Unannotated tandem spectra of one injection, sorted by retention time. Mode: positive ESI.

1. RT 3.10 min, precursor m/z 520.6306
177.111;999
133.084;975
89.055;880
124.078;504
146.091;350
155.097;286
221.140;247
80.050;203
102.063;184
144.075;169
199.123;160
166.088;148
87.040;145
117.088;120

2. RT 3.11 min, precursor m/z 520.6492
133.083;999
177.109;854
89.055;631
124.079;500
221.139;347
155.098;269
146.092;215
199.125;211
102.064;200
210.113;194
190.117;181
243.153;172
166.087;144
232.125;138

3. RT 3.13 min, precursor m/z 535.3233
133.083;999
124.077;655
177.108;585
89.056;522
146.092;422
533.317;414
533.265;291
80.050;249
199.124;223
155.098;213
102.064;193
166.087;153
221.135;151
233.073;146

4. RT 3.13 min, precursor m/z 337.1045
337.105;999
335.183;82
335.146;25
233.107;10
161.093;10
321.202;8
207.060;8
207.087;8
211.098;8
231.146;8
245.044;8
223.090;7
265.135;6
314.706;6

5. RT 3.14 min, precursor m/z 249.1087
99.078;999
124.117;999
145.062;848
193.115;787
215.056;787
207.055;727
191.082;696
189.089;636
233.130;605
178.076;545
205.160;545

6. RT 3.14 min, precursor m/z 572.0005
365.137;999
133.084;571
569.976;440
166.088;437
188.104;380
177.110;368
144.073;357
232.126;303
124.078;300
89.058;288
570.321;251
337.102;248
155.098;203
365.201;183

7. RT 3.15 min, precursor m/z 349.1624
349.163;999
347.113;34
347.162;32
347.206;26
207.096;13
250.971;10
159.100;10
206.085;10
331.191;9
237.041;9
208.813;9
99.042;8
286.125;8
216.121;8

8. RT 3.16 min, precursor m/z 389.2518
389.251;999
209.119;27
111.076;24
145.101;23
277.106;23
264.088;22
323.075;22
353.326;22
387.236;21
84.045;20
175.145;20
217.156;20
248.103;20
303.035;20

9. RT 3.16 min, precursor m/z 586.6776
133.083;999
89.054;723
177.113;536
375.177;416
584.981;404
221.140;395
146.094;374
188.100;315
124.079;251
583.204;251
583.360;229
187.096;221
582.935;204
166.079;196

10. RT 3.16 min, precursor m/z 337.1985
337.200;999
335.180;180
335.220;59
111.078;26
242.219;21
243.102;21
132.050;20
197.003;18
268.097;18
289.988;18
120.080;17
282.076;17
319.170;17

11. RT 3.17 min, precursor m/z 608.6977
133.083;999
177.110;509
155.099;361
221.138;355
89.056;348
199.125;271
146.094;263
166.086;183
124.078;182
265.144;164
188.103;137
190.119;124
102.063;104
131.068;104

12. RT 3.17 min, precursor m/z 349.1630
349.161;999
347.178;66
227.088;49
125.094;46
173.096;40
233.087;40
347.255;40
329.222;35
135.077;35
347.133;35
121.057;32
270.118;32
281.084;32
246.120;31

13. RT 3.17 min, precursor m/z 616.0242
89.055;999
177.108;985
188.098;884
133.085;857
166.093;803
337.099;648
144.077;601
232.128;493
87.039;486
298.166;473
124.076;459
614.342;446
265.160;419
613.326;412

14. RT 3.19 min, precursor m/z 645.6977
645.693;999
337.103;639
133.084;393
177.108;349
89.055;319
83.044;248
644.019;205
123.039;197
168.103;194
210.116;194
166.088;183
643.350;169
144.076;147
287.168;147

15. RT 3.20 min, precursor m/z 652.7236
337.105;999
338.110;212
133.084;95
89.055;81
339.112;76
199.124;54
155.096;47
177.113;47
335.182;43
144.077;36
124.077;34
146.091;33
221.137;28
265.161;27

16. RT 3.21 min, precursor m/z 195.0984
195.096;999
133.084;158
105.026;136
134.998;89
82.054;69
149.132;64
99.041;61
176.114;58
188.921;53

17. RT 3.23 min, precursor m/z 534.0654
133.083;999
89.055;660
124.079;454
102.061;440
177.111;309
155.097;262
80.051;248
146.094;232
166.087;159
87.038;153
532.275;147
199.125;119
243.151;111
532.199;111

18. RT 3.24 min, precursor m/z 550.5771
337.103;999
338.111;487
133.083;290
221.138;265
89.056;250
177.113;188
166.088;118
146.094;115
233.073;105
339.178;105
210.115;102
391.191;100
339.110;92
188.104;88

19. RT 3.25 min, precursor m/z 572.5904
365.135;999
89.056;629
133.087;356
155.092;265
144.076;263
337.104;259
124.081;249
177.108;245
166.091;231
188.103;183
221.139;179
199.126;163
168.109;147
366.137;147

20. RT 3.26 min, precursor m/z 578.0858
365.139;999
133.084;689
89.055;616
177.113;511
337.106;446
155.098;378
366.149;364
124.079;324
146.091;308
221.138;292
87.040;271
102.064;250
265.161;226
335.189;219

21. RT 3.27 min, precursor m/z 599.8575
133.083;999
89.056;567
146.093;447
177.111;357
124.078;312
155.099;294
199.123;273
597.354;249
144.075;173
102.062;161
188.098;157
243.153;155
597.326;133
178.115;122

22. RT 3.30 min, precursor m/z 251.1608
251.161;999
215.026;130
227.926;110
105.030;103
244.125;90
238.094;85
245.141;85
129.966;83
99.075;70
234.119;68
137.128;63
143.065;60
149.055;55
211.029;55

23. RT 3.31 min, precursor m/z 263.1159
261.108;999
263.115;271

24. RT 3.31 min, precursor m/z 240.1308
163.074;999
105.030;202
164.078;102

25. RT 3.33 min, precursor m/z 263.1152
261.110;999
263.114;257
243.115;51
193.160;45
251.101;45
175.121;42
189.050;39
239.109;38
215.058;37
237.096;35
172.995;31
185.135;31
205.102;31
245.098;31

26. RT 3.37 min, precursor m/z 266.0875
105.030;999
253.015;648
163.075;646
200.986;245
182.974;174
196.954;154
197.012;139
236.001;129
127.110;121
182.953;119
90.943;96
163.986;93
155.105;88
184.975;81

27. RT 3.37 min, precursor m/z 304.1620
245.114;999
295.157;989
258.097;978
157.050;812
287.116;677
228.099;624
244.100;583
215.022;572
166.055;510
288.152;500
247.089;448
83.079;427
253.113;427
106.032;416

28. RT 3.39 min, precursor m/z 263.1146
261.109;999
263.113;273

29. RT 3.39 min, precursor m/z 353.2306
353.230;999
351.213;107
153.090;32
123.114;31
166.086;29
279.168;28
198.092;21
204.108;21
340.111;20
351.120;20
184.095;19
233.102;19
258.089;19
334.072;19

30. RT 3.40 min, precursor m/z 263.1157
261.110;999
263.114;290

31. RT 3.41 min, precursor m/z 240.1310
163.074;999
105.030;199
117.088;112
164.077;98

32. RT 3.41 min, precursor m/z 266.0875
253.014;999
105.032;286
163.071;275
200.983;169
212.982;127
251.014;113
205.022;96
81.030;90
99.040;81
205.158;77
194.969;73
106.031;71
163.111;71
209.024;69

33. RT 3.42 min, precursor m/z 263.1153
261.109;999
263.116;309
253.015;24

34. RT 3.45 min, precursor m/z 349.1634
349.162;999
347.146;297
347.176;144
233.079;126
347.202;120
233.039;66
245.933;65
189.100;60
294.011;60
192.124;57
234.083;57
235.092;57
342.155;57
226.064;54

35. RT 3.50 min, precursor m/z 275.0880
275.091;999
193.100;118
256.218;80
157.085;69
99.114;66
233.072;66
181.087;64
174.068;59
175.109;59
192.151;59
141.092;57
238.247;54
173.094;52
259.122;50

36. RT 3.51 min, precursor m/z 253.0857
253.084;999
115.071;489
209.061;226
149.057;186
123.075;149
161.129;128
105.073;111
139.033;111
216.103;105
116.075;101
163.072;95
131.037;91
145.081;91
222.108;88

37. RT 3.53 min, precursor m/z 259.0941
259.094;999
137.053;8

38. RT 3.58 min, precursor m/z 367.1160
367.115;999
365.137;718
365.193;111
365.231;91
243.102;52
185.025;50
241.101;37
273.103;37
219.120;33
266.068;33
87.071;32
125.095;30
299.129;30
149.094;29

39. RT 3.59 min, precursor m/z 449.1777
449.178;999
447.236;48
447.266;46
249.142;22
227.128;22
349.204;21
429.253;19
233.078;18
133.063;18
193.115;18
203.132;16
81.068;14
357.171;14
173.140;12

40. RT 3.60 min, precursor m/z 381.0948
381.095;999
233.077;260
379.204;33
379.230;25
379.149;20
234.088;18
379.108;16
147.114;14
277.121;14
323.076;14
293.176;13
131.080;12
149.050;12
240.128;12

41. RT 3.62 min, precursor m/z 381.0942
381.093;999
233.077;664
379.210;366
149.058;151
125.090;126
215.126;123
227.078;114
292.108;111
183.109;108
159.075;101
202.105;92
264.171;92
279.156;92
337.126;92

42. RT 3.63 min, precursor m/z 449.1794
449.179;999
149.057;763
149.023;284
193.084;270
89.055;210
150.061;72
447.233;54
105.028;46
447.274;45
237.075;33
341.103;33
229.067;33
447.196;32
281.101;31

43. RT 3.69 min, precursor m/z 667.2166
353.100;999
337.107;708
609.248;342
549.232;170
338.111;165
610.259;151
227.143;136
354.107;117
665.330;105
429.187;103
665.393;93
370.911;82
351.175;81
316.695;76

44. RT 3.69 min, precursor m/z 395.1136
395.109;999
393.233;158
337.107;146
393.268;105
281.089;75
210.113;73
287.119;65
167.103;63
223.078;63
132.077;61
281.171;61
314.119;61
212.067;59
226.135;59

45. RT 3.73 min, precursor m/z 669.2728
669.273;999
337.106;280
353.100;238
609.249;196
610.251;69
338.104;49
354.102;48
549.228;44
227.142;19
355.104;19
489.208;16
337.204;15
667.335;15
667.269;13

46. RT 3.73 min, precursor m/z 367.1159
367.116;999
365.137;880
365.192;100
365.224;82
233.077;77
246.057;39
298.153;36
95.085;30
167.072;30
349.202;30
187.096;29
227.164;29
345.680;29
305.212;28

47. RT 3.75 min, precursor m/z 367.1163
367.115;999
365.138;882
365.194;97
349.191;47
331.177;34
315.126;32
213.115;30
227.114;30
179.076;28
233.070;28
243.031;28
267.113;28
325.147;28
331.268;28

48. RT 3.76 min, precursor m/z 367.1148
365.137;999
367.113;388
365.234;107
365.195;86
233.129;45
260.141;45
167.063;42
323.224;40
300.368;38
365.274;38
297.180;36
87.074;35
333.095;34
81.063;32

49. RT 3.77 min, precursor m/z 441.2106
149.058;999
439.134;716
233.081;325
163.073;315
173.076;213
117.089;179
307.117;168
439.269;166
439.216;155
231.120;121
365.164;119
221.117;100
164.076;98
366.170;96

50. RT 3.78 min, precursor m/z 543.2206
543.222;999
541.223;379
337.103;335
233.074;139
540.288;123
338.103;113
307.157;111
293.161;105
481.193;93
361.253;91
495.128;89
175.138;85
541.288;83
438.232;77

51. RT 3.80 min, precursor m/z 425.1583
425.158;999
423.233;111
165.085;38
276.163;38
271.153;36
294.144;36
265.252;32
188.055;30
166.991;28
233.076;28
277.141;28
337.154;28
111.063;28
378.673;28

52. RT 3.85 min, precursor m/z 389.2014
266.128;999
238.094;511
210.065;491
182.032;223
154.003;221
329.146;217
307.002;108
273.089;96
239.093;81
140.003;79
163.006;72
333.108;69
231.117;67
321.116;64

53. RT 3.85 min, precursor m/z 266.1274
182.031;999
154.001;943
163.007;653
210.064;559
140.003;425
191.035;387
219.052;387
163.071;203
237.063;187
208.998;147
247.054;147
146.956;112
126.003;106
213.071;103

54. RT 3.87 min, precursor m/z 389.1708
389.169;999
329.153;222
387.268;75
273.085;64
343.211;59
309.202;57
182.037;55
199.118;55
343.153;51
118.974;49
129.054;49
211.062;46
227.058;46
94.978;44

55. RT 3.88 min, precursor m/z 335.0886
335.087;999
333.203;273
95.081;81
317.209;70
324.154;53
254.086;52
149.050;47
205.083;47
316.108;47
163.074;42
297.174;41
127.076;40
137.098;39
223.094;39

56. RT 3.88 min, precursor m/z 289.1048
289.107;999
204.073;117
109.061;101
197.990;95
174.131;87
215.015;73
233.093;73
205.095;71
148.119;68
155.104;68
136.003;63
263.080;60
99.116;54
177.089;54

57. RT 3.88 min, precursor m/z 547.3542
337.105;999
545.340;364
233.078;307
335.086;226
338.107;189
359.240;137
261.115;131
388.239;130
261.097;128
307.183;122
125.093;113
387.233;111
527.327;109
369.233;100

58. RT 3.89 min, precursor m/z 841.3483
841.343;999
781.322;149
721.302;41
782.329;38
722.311;35
783.331;34
839.321;24
839.472;24
662.282;21
169.103;18
361.174;17
469.256;16
715.432;15
586.236;15

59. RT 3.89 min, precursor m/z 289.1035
289.104;999
139.042;115
159.016;89
276.103;89
145.099;86
173.013;84
283.035;77
137.935;74
165.100;74
197.015;74
164.984;69
149.983;62
250.112;62
265.054;62

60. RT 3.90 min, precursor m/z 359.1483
359.145;999
322.274;274
163.073;183
149.060;127
322.311;75
243.106;70
340.297;67
237.115;61
357.203;61
102.048;57
95.094;50
184.999;49
325.222;40
299.185;38

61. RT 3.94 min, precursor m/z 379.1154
379.117;999
377.230;67
257.072;61
265.137;51
377.193;47
143.070;36
291.201;33
149.054;33
297.954;29
363.216;27
287.207;25
162.092;25
372.024;25
224.127;22

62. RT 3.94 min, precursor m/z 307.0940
307.095;999
263.077;198
305.158;146
262.125;110
298.142;103
265.106;98
229.107;93
245.193;88
200.979;85
179.070;83
201.090;78
151.113;75
167.116;75
265.092;73

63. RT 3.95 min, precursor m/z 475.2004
475.206;999
149.057;776
163.072;425
117.087;309
415.184;151
355.171;145
150.059;144
193.087;131
473.254;129
416.181;92
399.153;68
149.032;61
233.076;56
161.137;55

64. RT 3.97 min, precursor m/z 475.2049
475.207;999
415.186;214
163.076;148
355.168;118
149.055;64
275.133;64
105.027;62
473.258;57
149.021;53
341.104;47
161.035;43
361.126;42
473.322;42
89.057;41

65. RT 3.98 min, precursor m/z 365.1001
365.101;999
180.988;56
152.993;27
237.044;18
363.209;12
198.990;11
255.063;10
211.092;9
160.960;8
162.983;6
173.020;6
277.101;6
303.201;6
134.982;6

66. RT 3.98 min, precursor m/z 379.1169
379.115;999
377.221;71
170.067;66
101.058;45
182.153;43
241.199;42
186.165;41
190.097;41
285.161;41
141.090;37
200.123;37
204.068;37
299.156;36
199.038;35

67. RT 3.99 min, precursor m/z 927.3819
927.382;999
867.360;117
868.362;48
807.342;44
627.276;18
365.211;18
747.327;16
687.286;16
808.350;15
567.253;13
425.236;13
869.359;12
305.189;11
247.149;10

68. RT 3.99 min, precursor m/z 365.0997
365.100;999
180.986;194
198.997;72
363.219;72
224.127;41
93.027;37
141.066;33
243.097;33
330.145;33
182.086;32
213.128;32
255.082;30
162.976;29
241.145;29

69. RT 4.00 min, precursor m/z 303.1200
303.119;999
195.157;130
230.021;102
99.076;99
294.918;92
169.114;89
275.137;89
163.072;82
247.088;78
139.017;75
223.187;75
242.175;75
279.028;75
236.134;72

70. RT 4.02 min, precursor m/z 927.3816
927.384;999
867.357;114
868.361;54
807.337;39
869.373;14
627.278;14
365.207;13
808.348;12
747.323;12
925.362;10
748.318;9
687.294;8
305.190;7
567.254;7

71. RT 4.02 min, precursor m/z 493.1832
493.179;999
491.224;277
491.270;143
455.370;84
491.174;81
381.106;80
397.197;78
247.174;75
491.337;75
490.298;72
249.148;70
149.096;64
418.250;60
267.160;57

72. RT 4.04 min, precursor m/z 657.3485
227.124;999
469.243;710
415.235;511
639.330;410
397.221;332
654.355;297
621.329;263
451.233;225
657.353;173
448.170;162
641.324;153
345.172;147
655.326;144
655.364;141

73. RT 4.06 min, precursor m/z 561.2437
561.243;999
501.224;207
559.324;104
441.199;71
502.224;44
329.170;27
278.185;26
517.324;26
309.139;25
559.234;25
361.238;24
321.157;23
442.204;22
459.227;22

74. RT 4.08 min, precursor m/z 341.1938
341.194;999
163.074;169
339.252;69
285.131;56
147.077;27
286.136;26
302.673;25
147.116;22
304.192;21
139.074;21
323.219;21
123.114;19
296.229;19
322.205;19

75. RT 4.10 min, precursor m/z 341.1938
341.193;999
163.072;249
164.080;149
161.058;134
175.116;74
163.109;63
127.111;60
154.096;52
152.990;49
322.283;49
338.156;49
125.057;48
293.201;48
339.254;48

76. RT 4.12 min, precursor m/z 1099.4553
1099.457;999
1039.430;85
1040.425;49
979.396;34
919.398;30
417.248;30
920.400;20
859.354;19
739.338;18
1041.432;17
980.426;17
679.313;16
897.920;15
499.245;15

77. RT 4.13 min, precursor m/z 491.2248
491.226;999
334.095;323
163.075;83
271.118;57
489.285;56
475.104;55
371.089;54
119.083;51
375.146;50
489.335;48
488.325;46
471.375;40
149.057;39
405.236;39

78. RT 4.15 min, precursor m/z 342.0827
149.057;999
105.030;863
283.027;757
238.999;186
163.074;172
342.082;166
284.029;148
265.013;122
285.029;89
212.985;81
200.984;57
150.058;54
257.009;47
340.112;46

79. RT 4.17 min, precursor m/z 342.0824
149.057;999
105.030;818
283.026;806
239.000;227
342.084;212
150.060;138
284.030;110
163.072;109
265.015;109
285.028;95
340.110;75
267.013;73
281.030;72
106.032;62

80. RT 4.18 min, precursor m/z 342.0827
149.057;999
283.026;927
105.030;911
238.998;186
342.085;159
284.030;113
163.074;112
265.013;104
285.026;104
150.061;86
281.030;80
340.114;64
267.015;47
200.982;47

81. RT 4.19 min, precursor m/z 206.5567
105.031;999
204.052;330
197.009;298
195.051;250
178.998;187
160.991;149
106.031;140
200.979;136
104.999;105
145.102;89
201.999;82
85.024;76
128.938;73
163.103;70

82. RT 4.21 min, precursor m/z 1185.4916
1185.490;999
1125.478;55
1065.453;45
1005.427;24
1126.476;24
945.404;18
1066.461;16
1127.478;15
946.408;14
825.364;12
383.231;12
428.481;10
1006.422;10
167.089;10

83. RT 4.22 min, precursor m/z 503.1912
149.057;999
193.084;184
337.127;126
293.103;108
150.061;79
105.031;53
501.280;39
163.070;38
99.040;37
194.090;24
151.063;22
294.108;22

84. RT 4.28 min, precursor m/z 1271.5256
1271.527;999
1211.513;82
1212.507;28
1151.483;23
1031.438;17
1213.519;17
1152.485;16
1091.447;13
1153.495;13
971.420;12
207.113;11
205.098;10
1137.801;9
1220.050;9

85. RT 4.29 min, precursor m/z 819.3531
819.353;999
759.338;153
265.097;76
760.334;60
699.308;50
579.272;33
761.332;30
700.318;26
639.286;23
321.142;23
519.245;23
817.476;23
144.067;21
271.171;21

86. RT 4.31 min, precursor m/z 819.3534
819.352;999
759.331;112
760.331;74
699.318;55
816.153;36
639.277;33
519.264;27
816.492;22
401.204;22
324.176;21
817.467;21
491.282;19
273.090;19
354.236;18

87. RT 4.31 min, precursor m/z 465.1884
465.189;999
233.076;299
463.263;151
463.288;139
463.201;113
234.079;109
123.113;93
164.114;77
447.342;77
283.986;69
334.160;69
249.082;67
447.310;66
253.142;64

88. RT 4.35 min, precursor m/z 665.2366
351.120;999
337.105;686
663.427;262
352.123;206
338.109;145
335.127;41
353.127;37
177.109;28
663.308;25
335.229;21

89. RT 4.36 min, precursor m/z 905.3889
905.389;999
845.373;142
846.375;53
847.376;28
665.300;26
785.339;26
403.236;23
725.313;22
722.426;22
167.087;20
787.344;19
545.266;18
605.281;18
209.135;17

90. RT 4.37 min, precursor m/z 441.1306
441.129;999
233.079;90
421.345;62
439.299;57
323.229;43
355.167;34
373.175;34
105.029;30
378.157;30
151.095;28
284.164;28
109.059;27
122.067;27
237.065;27

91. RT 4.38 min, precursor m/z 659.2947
345.180;999
346.183;176
337.105;117
289.117;37
347.186;37
338.113;27
335.222;21

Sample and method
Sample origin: Homo sapiens
Acquired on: maXis
Material: skin
Clinical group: healthy
Study: DrugMetabolism
